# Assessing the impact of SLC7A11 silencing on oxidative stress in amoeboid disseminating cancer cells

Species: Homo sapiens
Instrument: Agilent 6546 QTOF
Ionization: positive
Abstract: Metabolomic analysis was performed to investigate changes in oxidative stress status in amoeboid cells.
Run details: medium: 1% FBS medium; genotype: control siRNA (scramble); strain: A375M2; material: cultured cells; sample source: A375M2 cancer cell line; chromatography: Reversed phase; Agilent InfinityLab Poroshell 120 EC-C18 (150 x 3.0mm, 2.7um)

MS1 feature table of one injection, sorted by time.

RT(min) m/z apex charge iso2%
18.36 407.166 1.5e4 1 -
18.36 673.207 7.0e3 - -
18.36 322.345 5.9e3 - -
18.37 821.516 7.7e3 1 -
18.37 221.116 5.9e3 - -
18.37 533.363 5.9e3 1 -
18.37 360.336 4.5e3 - -
18.39 381.144 6.6e3 1 -
18.39 251.236 6.1e3 - -
18.39 389.171 6.0e3 - -
18.41 315.155 7.6e3 - -
18.41 630.454 6.9e3 1 -
18.41 305.207 4.4e3 - -
18.42 309.277 2.0e4 - -
18.42 400.340 1.2e4 1 -
18.42 365.191 9.4e3 1 29
18.42 439.170 5.7e3 1 -
18.44 820.516 1.8e4 - -
18.44 282.278 1.0e4 - -
18.44 337.073 5.5e3 - -
18.44 373.367 4.3e3 - -
18.46 426.356 1.2e4 1 -
18.46 566.318 9.1e3 1 -
18.46 544.337 8.8e3 - -
18.46 433.338 8.0e3 - -
18.46 945.679 6.6e3 - -
18.47 372.345 1.8e4 1 -
18.47 436.340 1.1e4 1 -
18.47 653.358 1.0e4 1 -
18.47 539.243 7.4e3 - -
18.47 317.170 5.1e3 - -
18.47 388.390 4.7e3 - -
18.49 431.238 1.8e4 - -
18.49 359.198 1.6e4 - -
18.49 381.180 1.3e4 1 -
18.49 771.455 7.8e3 - -
18.49 301.152 5.9e3 - -
18.49 809.596 4.9e3 1 -
18.49 519.079 4.7e3 - -
18.51 397.157 6.7e3 - -
